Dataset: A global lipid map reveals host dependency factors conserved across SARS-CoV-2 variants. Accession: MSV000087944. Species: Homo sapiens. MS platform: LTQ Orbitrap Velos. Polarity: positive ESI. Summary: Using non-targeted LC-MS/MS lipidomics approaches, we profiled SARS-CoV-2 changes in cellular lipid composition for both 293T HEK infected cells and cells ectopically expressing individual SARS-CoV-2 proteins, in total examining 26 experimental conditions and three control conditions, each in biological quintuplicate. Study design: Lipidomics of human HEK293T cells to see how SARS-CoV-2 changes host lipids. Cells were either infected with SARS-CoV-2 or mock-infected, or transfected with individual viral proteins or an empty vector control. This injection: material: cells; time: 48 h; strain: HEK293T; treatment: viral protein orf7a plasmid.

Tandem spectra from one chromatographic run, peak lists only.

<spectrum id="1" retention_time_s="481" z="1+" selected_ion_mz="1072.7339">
<MZ>632.5245 625.5104 551.3892 545.3867 544.3840 543.4496 536.4338 492.2542 485.2734</MZ>
<y>6 3 100 4 83 10 3 16 21</y>
</spectrum>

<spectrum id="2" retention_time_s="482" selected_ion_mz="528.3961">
<MZ>511.3985 510.4053 509.5231 184.0342</MZ>
<y>15 100 4 36</y>
</spectrum>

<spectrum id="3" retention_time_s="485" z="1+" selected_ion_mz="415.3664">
<MZ>406.4476 398.2372 397.3543 396.4465 357.3201 356.3043 355.2893 354.3663 221.2179 209.0858 133.1092 127.0160 119.1320</MZ>
<y>2 37 18 3 100 8 18 4 2 5 4 3 25</y>
</spectrum>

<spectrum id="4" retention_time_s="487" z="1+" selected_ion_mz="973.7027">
<MZ>912.5646 488.3687 487.3317 486.4094 469.3206 346.2921</MZ>
<y>4 2 100 6 22 14</y>
</spectrum>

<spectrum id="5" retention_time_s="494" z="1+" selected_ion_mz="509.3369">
<MZ>491.3422 466.3165 465.3679 448.3219 447.4414</MZ>
<y>13 100 4 91 3</y>
</spectrum>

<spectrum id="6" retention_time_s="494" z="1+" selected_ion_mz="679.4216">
<MZ>662.5057 661.4179 635.4612 618.5134 401.2621 379.3381 301.1580 291.2004</MZ>
<y>100 63 4 4 37 3 6 6</y>
</spectrum>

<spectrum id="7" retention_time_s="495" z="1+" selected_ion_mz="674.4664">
<MZ>657.4180 656.6561 655.2097 639.4321 616.3704 615.4566 614.2471 613.3119 603.2153 602.0981 601.1362 600.0640 592.9106 592.1675 589.3112 583.3994 581.4351 562.5665 545.9404 545.1275 532.3282 531.3989 527.3313 489.3112 445.2922 342.1997 323.1691 307.2335</MZ>
<y>54 32 4 28 13 10 8 9 7 7 81 16 5 11 7 17 4 3 8 100 4 22 24 3 5 3 5 3</y>
</spectrum>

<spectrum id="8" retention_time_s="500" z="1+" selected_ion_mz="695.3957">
<MZ>678.7035 677.2200 665.4099 640.2562 639.4211 637.3279 635.3917 624.0070 621.6531 613.2615 610.9896 592.4516 584.7332 579.2623 575.1509 571.5544 550.9164 531.3312 521.0555 506.3167 479.2060 435.1635 417.1200 389.3062 383.0774 373.3052 366.1626 327.1133</MZ>
<y>31 61 26 17 61 64 55 16 24 100 18 13 23 26 13 38 17 24 15 36 21 62 17 26 21 16 15 28</y>
</spectrum>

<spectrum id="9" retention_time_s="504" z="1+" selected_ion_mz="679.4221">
<MZ>662.3699 661.2628 636.9836 619.3851 618.4821 597.1169 576.5138 573.4671 536.3408 468.4549 401.2070 292.2863 221.0952 193.1367 192.0464 184.0302</MZ>
<y>100 17 2 6 4 4 3 2 3 2 4 5 3 3 2 4</y>
</spectrum>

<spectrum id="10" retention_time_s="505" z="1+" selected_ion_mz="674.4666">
<MZ>657.6827 657.0634 656.4149 642.6755 615.5084 613.6223 612.7479 601.2501 600.2045 596.3922 592.9327 592.2785 589.5023 583.3091 571.3230 562.4692 558.7023 546.9559 545.0570 531.4285 527.5310 520.5299 504.5070 501.3622 390.4499 376.8572 340.2420 232.2500</MZ>
<y>56 15 39 10 100 27 12 16 14 17 15 17 14 17 12 11 12 12 15 65 16 10 25 17 11 17 10 10</y>
</spectrum>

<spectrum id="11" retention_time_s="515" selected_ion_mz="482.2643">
<MZ>482.2635 439.2211 421.2110 184.0739 167.9806 104.1075</MZ>
<y>100 3 78 3 35 27</y>
</spectrum>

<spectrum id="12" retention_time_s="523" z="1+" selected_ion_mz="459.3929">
<MZ>442.8960 442.2899 441.4987 417.3340 403.3039 401.4290 377.2582 369.2856 315.2898 301.1470 197.0620</MZ>
<y>4 100 11 11 2 2 3 8 3 5 2</y>
</spectrum>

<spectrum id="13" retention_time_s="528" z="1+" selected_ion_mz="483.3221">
<MZ>474.4417 466.4235 465.4556 454.4441 451.4217 447.3064 440.4799 425.1065 423.2904 422.3471 406.2541 401.1086 393.2958 384.3169 377.2112 371.3183 354.3795 325.2291 311.0858 284.2761 270.2861 251.2827 243.1643 227.0536 171.0788 168.1334 125.0940 104.1121</MZ>
<y>7 62 66 11 25 6 6 17 18 20 10 20 7 10 6 12 6 6 6 11 9 11 7 100 43 6 15 12</y>
</spectrum>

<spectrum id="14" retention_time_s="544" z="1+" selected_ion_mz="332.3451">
<MZ>314.1927 313.3442 287.2475 278.1495 274.0590 240.2374 212.2538 187.1263 177.1194 142.0410 95.1045 91.0297 88.0787 70.0355</MZ>
<y>42 100 3 4 3 10 6 3 2 3 4 9 5 4</y>
</spectrum>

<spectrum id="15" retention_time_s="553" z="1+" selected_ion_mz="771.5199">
<MZ>753.6323 752.9616 736.0183 713.4485 711.3587 698.8145 690.0920 689.1528 686.2617 665.3439 643.6813 642.3549 630.8786 586.4144 585.7846 585.0057 564.4105 533.3624 530.2950 529.1162 493.3110 485.5134 420.3767 377.4041 364.2932 329.2313 303.3001 274.1021</MZ>
<y>16 23 7 18 10 15 10 7 9 8 17 28 7 16 11 13 7 11 100 75 11 8 17 9 8 22 8 11</y>
</spectrum>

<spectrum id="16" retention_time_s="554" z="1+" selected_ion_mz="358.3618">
<MZ>341.2348 327.3584 316.2969 312.2265 310.2349 301.1809 299.2510 297.3218 284.2230 283.3542 267.3342 256.2000 255.2555 251.2896 145.1363 129.0496 115.1189 104.0439 89.1100</MZ>
<y>3 6 12 3 8 6 3 100 22 3 14 10 2 3 37 3 11 7 8</y>
</spectrum>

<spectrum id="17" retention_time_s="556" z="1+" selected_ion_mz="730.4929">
<MZ>713.4965 712.4046 695.4831 657.6036 656.7443 648.3744 639.5424 601.9001 601.2774 600.4647 599.3237 583.3151 545.1758 543.8153 542.6752 527.9041 527.2375 503.2940 489.2624 379.1553 343.3784</MZ>
<y>27 7 6 6 10 3 14 3 100 45 2 42 51 9 2 3 10 2 12 12 2</y>
</spectrum>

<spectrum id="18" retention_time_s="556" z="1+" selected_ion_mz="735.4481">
<MZ>725.2095 716.3632 692.4413 691.4876 678.0981 676.9821 675.2889 662.5755 661.4505 659.5481 653.8364 649.9749 647.6823 639.4645 631.5405 618.3047 583.3981 505.3259 458.3376 457.2930 427.3309 379.2604 309.3239 302.2525 301.2026 219.1439</MZ>
<y>13 5 6 6 8 9 6 7 36 9 9 8 6 10 13 5 12 7 31 100 15 6 4 6 18 5</y>
</spectrum>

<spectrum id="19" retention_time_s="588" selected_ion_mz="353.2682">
<MZ>336.3892 335.3099 325.2847 308.7386 295.3305 294.3301 293.2788 280.3361 264.0800 261.2923 254.3193 251.3128 233.1884 220.2382 206.1698 201.2320 197.1040 193.2397 191.2072 183.1751 179.2038 171.1143 164.9660 160.0971 151.1921 133.0955 129.0227 125.1248</MZ>
<y>45 100 9 9 7 2 9 3 3 7 3 3 5 9 4 4 3 3 5 2 11 4 10 4 7 5 6 5</y>
</spectrum>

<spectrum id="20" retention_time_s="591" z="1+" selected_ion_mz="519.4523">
<MZ>507.9626 502.7326 501.6118 500.5485 489.3359 483.4935 476.5492 475.4514 461.4507 459.2494 451.8961 451.2421 446.2729 445.4279 438.1992 437.1566 435.4225 434.3048 429.3529 407.3173 400.0375 376.3053 369.0836 354.9822 334.9879 306.3640 287.2868 129.0605</MZ>
<y>9 30 48 46 7 11 17 34 15 100 9 41 8 35 14 9 16 9 26 6 19 10 8 9 10 18 6 8</y>
</spectrum>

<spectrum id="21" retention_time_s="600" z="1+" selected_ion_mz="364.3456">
<MZ>347.0178 346.3721 345.3886 290.2849 272.9533 272.3128</MZ>
<y>2 59 19 73 4 100</y>
</spectrum>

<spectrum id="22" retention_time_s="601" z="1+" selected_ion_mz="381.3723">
<MZ>338.7597 328.9168 287.9774 229.2901 200.8393 151.8074 129.8975 127.1007</MZ>
<y>92 87 100 78 88 83 76 97</y>
</spectrum>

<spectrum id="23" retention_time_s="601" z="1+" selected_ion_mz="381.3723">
<MZ>364.3297 363.4232 349.2605 346.4035 345.3492 335.6790 323.1118 321.3528 309.3144 305.3038 299.0454 289.2972 279.3179 263.0284 207.2254 81.0145</MZ>
<y>100 32 4 28 8 4 2 6 4 4 2 6 3 4 4 3</y>
</spectrum>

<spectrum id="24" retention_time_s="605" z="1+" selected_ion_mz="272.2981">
<MZ>241.3062 187.0666 165.1941 164.1533 158.1877 149.1512 137.1020 136.1644 135.1453 125.1480 124.0905 122.1047 121.1634 120.0990 118.8753 116.0875 111.1398 102.1391 99.1023 97.1235 95.0347</MZ>
<y>8 6 8 12 39 47 15 12 91 10 21 10 100 7 7 5 18 8 8 25 9</y>
</spectrum>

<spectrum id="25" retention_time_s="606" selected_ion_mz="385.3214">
<MZ>385.3223 324.3280</MZ>
<y>100 78</y>
</spectrum>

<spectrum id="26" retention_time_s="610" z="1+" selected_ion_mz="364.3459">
<MZ>346.3623 345.3690 290.2608 289.3240 272.2726 271.3116 254.2700 248.1973 103.0582</MZ>
<y>62 17 71 8 100 26 22 3 2</y>
</spectrum>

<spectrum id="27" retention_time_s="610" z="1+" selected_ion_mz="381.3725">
<MZ>361.9242 356.3420 330.2745 324.0013 163.9191 153.8307 144.1859 105.1044</MZ>
<y>56 60 63 100 53 52 51 47</y>
</spectrum>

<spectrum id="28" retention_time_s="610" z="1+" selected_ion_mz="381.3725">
<MZ>373.2994 364.3496 363.3087 346.3533 339.2969 335.2875 325.3273 323.1282 321.2082 317.2733 299.1825 291.2643 289.9643 289.1550 255.2708 251.0940 239.2256 236.9643 233.2113 221.2523 209.2367 195.1982 191.2435 187.1268 133.0121 97.0779</MZ>
<y>4 55 100 8 5 4 5 15 13 7 11 7 3 15 3 3 3 8 6 10 8 5 10 3 5 4</y>
</spectrum>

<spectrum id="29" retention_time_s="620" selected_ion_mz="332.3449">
<MZ>315.1388 314.2917 304.1909 287.3209 272.2894 254.0538 247.2257 227.2814 226.0301 217.2019 212.1852 210.9691 205.2472 192.2207 127.1235 106.0840 87.0344 85.0705 71.0158 69.9924</MZ>
<y>51 90 27 45 33 21 38 38 40 10 24 28 33 100 7 13 7 15 6 6</y>
</spectrum>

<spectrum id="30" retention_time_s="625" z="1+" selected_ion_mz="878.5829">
<MZ>860.9976 843.6749 834.6821 805.9331 804.9332 798.7714 796.9430 795.7965 793.2734 787.5936 749.3074 748.2208 747.3618 737.9655 731.4725 693.4588 692.5573 691.5147 675.3273 637.4322 636.8210 605.5728 583.4101 581.3369 579.5872 577.4615 537.2320 527.3234</MZ>
<y>6 15 3 3 13 6 6 3 4 18 100 8 4 3 61 38 20 4 20 12 5 9 10 3 21 7 3 20</y>
</spectrum>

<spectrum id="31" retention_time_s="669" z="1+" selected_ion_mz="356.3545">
<MZ>337.3282 312.3512 175.0962 118.0816 88.0624</MZ>
<y>96 100 23 38 19</y>
</spectrum>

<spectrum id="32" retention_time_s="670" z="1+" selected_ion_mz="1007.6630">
<MZ>990.9465 990.0144 983.4341 973.6810 968.9189 967.1480 951.7281 949.8010 947.6606 925.5168 922.4736 901.1887 892.3011 849.6696 802.8679 775.7059 735.7921 718.9488 717.5146 700.5286 699.5945 644.3775 643.4491 635.4750 595.4289 395.0267 277.3347 203.1124</MZ>
<y>24 8 9 22 47 13 21 19 36 100 29 23 24 10 19 34 16 10 8 30 22 21 8 16 17 10 13 18</y>
</spectrum>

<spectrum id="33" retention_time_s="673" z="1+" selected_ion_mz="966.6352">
<MZ>935.6223 931.6385 930.9196 908.3121 906.8019 899.3975 898.6155 897.7718 885.5531 884.9250 873.1641 850.5363 836.4986 819.8178 801.8655 793.8784 785.7635 729.7307 702.6105 662.9599 660.1932 639.4661 612.4777 583.3804 454.3740 416.3652 309.3575 234.1716</MZ>
<y>31 28 40 77 41 59 19 58 28 67 21 34 39 16 34 17 16 21 25 28 100 18 37 20 34 19 12 15</y>
</spectrum>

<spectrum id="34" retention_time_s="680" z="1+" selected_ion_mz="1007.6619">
<MZ>989.6572 978.4055 972.7318 949.5679 947.5876 938.0522 931.6899 925.3106 922.5742 909.6997 891.2935 875.6895 856.1220 843.8740 829.7031 802.1094 781.4875 775.8713 755.5992 701.1038 683.3444 674.7696 613.7026 612.5045 399.2500</MZ>
<y>46 41 21 86 8 8 16 100 27 17 9 16 17 23 4 16 8 7 5 21 11 9 17 20 3</y>
</spectrum>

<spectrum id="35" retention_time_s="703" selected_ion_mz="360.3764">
<MZ>343.2056 342.3863 303.1456 301.1082 300.2802 244.2415 221.0018 186.9566 182.1776 122.1235 119.1209</MZ>
<y>14 100 10 5 7 17 6 7 4 5 5</y>
</spectrum>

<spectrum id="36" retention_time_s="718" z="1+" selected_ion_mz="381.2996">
<MZ>381.4243 381.3925 381.3528 381.3010</MZ>
<y>2 2 81 100</y>
</spectrum>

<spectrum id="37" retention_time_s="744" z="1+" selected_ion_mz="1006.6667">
<MZ>969.3593 924.4464 921.0836 899.5667 877.4125 843.6113 821.3691 820.4887 803.3756 802.1165 766.3572 765.3758 764.7000 763.6226 747.2590 731.4481 729.6151 709.9487 709.0649 707.7701 691.0700 675.4343 654.8799 653.1624 651.9419 599.3724 543.4341 487.2391</MZ>
<y>3 3 6 4 6 5 100 38 18 3 9 80 66 9 13 7 3 3 68 10 15 6 5 16 3 28 5 5</y>
</spectrum>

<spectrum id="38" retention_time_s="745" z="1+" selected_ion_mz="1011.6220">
<MZ>922.6125 921.5974 899.6273 734.4825 733.4482 711.5050 703.4958</MZ>
<y>10 61 35 12 100 7 14</y>
</spectrum>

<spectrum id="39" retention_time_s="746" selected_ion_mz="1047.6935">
<MZ>1018.2195 1003.3322 989.7334 965.5549 964.5317 962.4495 959.7761 939.4923 929.3149 928.0916 925.2494 837.4630 783.1266 753.8918 691.2128 689.3810 578.6178 577.3572 517.2403 495.4362 343.1092</MZ>
<y>42 17 63 100 27 28 28 25 54 15 10 79 34 34 36 27 22 21 4 12 29</y>
</spectrum>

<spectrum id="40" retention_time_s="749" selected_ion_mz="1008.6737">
<MZ>991.4623 963.0671 935.4118 926.1942 921.3677 919.7333 898.9511 897.7515 879.6873 823.3066 822.2908 820.3033 767.4446 766.3409 765.2532 748.3163 733.4041 731.3893 729.4495 712.3889 711.3109 710.3900 709.6153 701.4908 691.5615 676.1847 654.3005 600.2961</MZ>
<y>17 17 11 22 8 17 9 18 8 51 77 25 100 78 42 11 29 20 10 30 67 36 13 9 12 8 28 11</y>
</spectrum>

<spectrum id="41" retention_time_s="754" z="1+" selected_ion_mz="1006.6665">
<MZ>962.3665 948.5019 946.5413 938.5986 924.7992 923.4662 921.4327 917.5221 846.8180 821.4482 819.6053 816.3583 802.6248 785.5309 776.1021 765.5209 764.8430 747.4562 731.3943 709.4612 707.6779 693.5308 652.4527 606.3128 599.5497 585.6821 527.2547 398.4628</MZ>
<y>32 21 79 24 51 15 39 22 31 61 38 22 20 44 13 15 39 53 58 24 17 23 13 29 100 14 25 29</y>
</spectrum>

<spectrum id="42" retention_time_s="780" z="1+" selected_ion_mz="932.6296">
<MZ>914.1044 888.0576 874.7609 873.0935 872.3176 869.4737 859.3706 852.6212 850.8740 833.2177 828.6261 827.4332 824.0234 799.3525 769.2538 723.2211 640.4463 639.2625 625.5117 617.5979 578.1768 548.2052 447.4490 402.1670 357.0772</MZ>
<y>15 35 10 68 53 87 42 100 55 28 51 33 47 16 58 36 51 17 21 76 12 40 52 27 5</y>
</spectrum>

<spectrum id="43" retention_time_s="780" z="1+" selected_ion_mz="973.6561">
<MZ>955.1432 948.0311 943.7493 933.2659 913.8216 904.8288 902.5204 899.3849 892.9824 888.4395 885.7967 857.3915 851.7281 833.5077 809.4688 788.9246 745.5801 732.8161 723.4852 673.4442 661.3469 651.5836 636.0066 623.4147 619.1539 617.2230 555.4276 463.3491</MZ>
<y>23 10 7 6 11 14 7 9 16 28 7 13 14 3 15 6 5 3 15 9 12 7 17 7 4 100 62 19</y>
</spectrum>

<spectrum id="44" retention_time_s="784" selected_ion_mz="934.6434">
<MZ>917.7504 899.7510 877.2634 876.3894 874.7975 873.5601 866.3936 853.2749 852.5651 847.5775 843.7606 822.1567 816.7191 814.5396 805.5681 787.5171 750.1289 749.3130 747.7498 731.4886 693.4107 692.7273 675.4073 659.5255 657.4488 616.4119 528.5858 499.3414</MZ>
<y>5 25 6 15 12 4 14 6 39 5 24 4 3 6 9 10 4 100 12 37 46 11 16 16 5 4 5 5</y>
</spectrum>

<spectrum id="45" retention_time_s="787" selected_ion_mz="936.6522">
<MZ>919.5153 901.7511 893.5452 876.4196 863.2815 862.6125 854.4434 851.5780 806.7488 789.5998 751.4470 750.3560 748.6370 733.5274 732.4880 695.5545 694.6024 676.4166 661.5058 660.4008 659.3699 639.5582 638.7164 637.5525 629.6559 581.2534 528.5004 259.0855</MZ>
<y>14 31 10 20 13 11 18 100 11 19 98 76 26 46 14 13 44 32 15 26 71 11 21 39 10 16 13 17</y>
</spectrum>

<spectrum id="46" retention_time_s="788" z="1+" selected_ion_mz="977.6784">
<MZ>960.5790 959.7801 957.8801 948.3506 941.5048 933.5195 920.0494 904.2465 896.1768 895.4805 888.3745 851.6600 843.7649 808.8159 759.3657 717.5754 709.3333 699.4210 693.1583 689.5855 685.4004 674.7534 639.5406 629.3038 607.7223 589.0775 457.1037 324.3268</MZ>
<y>19 41 16 10 17 34 9 14 12 69 7 26 13 14 14 43 8 18 14 11 100 17 50 29 21 17 9 31</y>
</spectrum>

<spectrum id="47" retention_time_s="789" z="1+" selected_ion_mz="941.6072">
<MZ>663.4859 662.4752 661.5165 633.4686 632.4819 631.4896</MZ>
<y>50 100 40 6 10 6</y>
</spectrum>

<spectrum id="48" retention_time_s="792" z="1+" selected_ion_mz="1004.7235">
<MZ>986.6572 961.3191 954.3901 948.5155 944.9888 943.5146 935.6397 927.4406 922.4087 919.4114 885.0917 872.6255 819.5058 801.6790 763.6937 749.3872 731.3942 726.2473 716.5410 697.9528 693.2815 651.3358 641.2748 639.6169 637.0681 619.6321 527.1115 388.4324</MZ>
<y>27 58 30 13 100 12 10 18 71 16 49 31 17 16 14 22 48 26 17 12 74 18 56 59 82 29 33 16</y>
</spectrum>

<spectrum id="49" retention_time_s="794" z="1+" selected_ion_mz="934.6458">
<MZ>899.7327 874.8992 861.4769 860.5180 843.7180 805.5361 804.7886 787.4834 749.4371 748.4691 747.5206 731.4692 693.9208 693.2918 692.2659 691.4681 675.4327 639.5345 637.6193 636.7832 619.4171 583.4297 527.3098</MZ>
<y>43 2 5 6 14 10 17 12 100 27 22 46 4 35 5 4 5 6 9 3 6 2 13</y>
</spectrum>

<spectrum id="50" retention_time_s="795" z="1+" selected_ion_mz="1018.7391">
<MZ>1001.4562 987.5385 974.3138 963.5723 960.4749 958.7122 956.2979 955.6843 933.4971 932.8113 925.5116 922.1764 902.3452 859.2982 755.7810 708.7070 707.6024 693.5237 686.6778 683.1637 677.4682 663.4284 640.3514 639.6331 631.4526 597.5306 568.7946 527.4396</MZ>
<y>24 14 30 32 53 39 13 100 17 8 21 36 18 10 11 27 10 19 16 10 12 19 14 23 10 11 14 10</y>
</spectrum>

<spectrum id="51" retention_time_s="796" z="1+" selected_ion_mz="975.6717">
<MZ>939.7218 935.0544 931.5360 917.6428 845.6348 706.5486 487.1431 323.3083</MZ>
<y>100 66 19 19 31 5 26 60</y>
</spectrum>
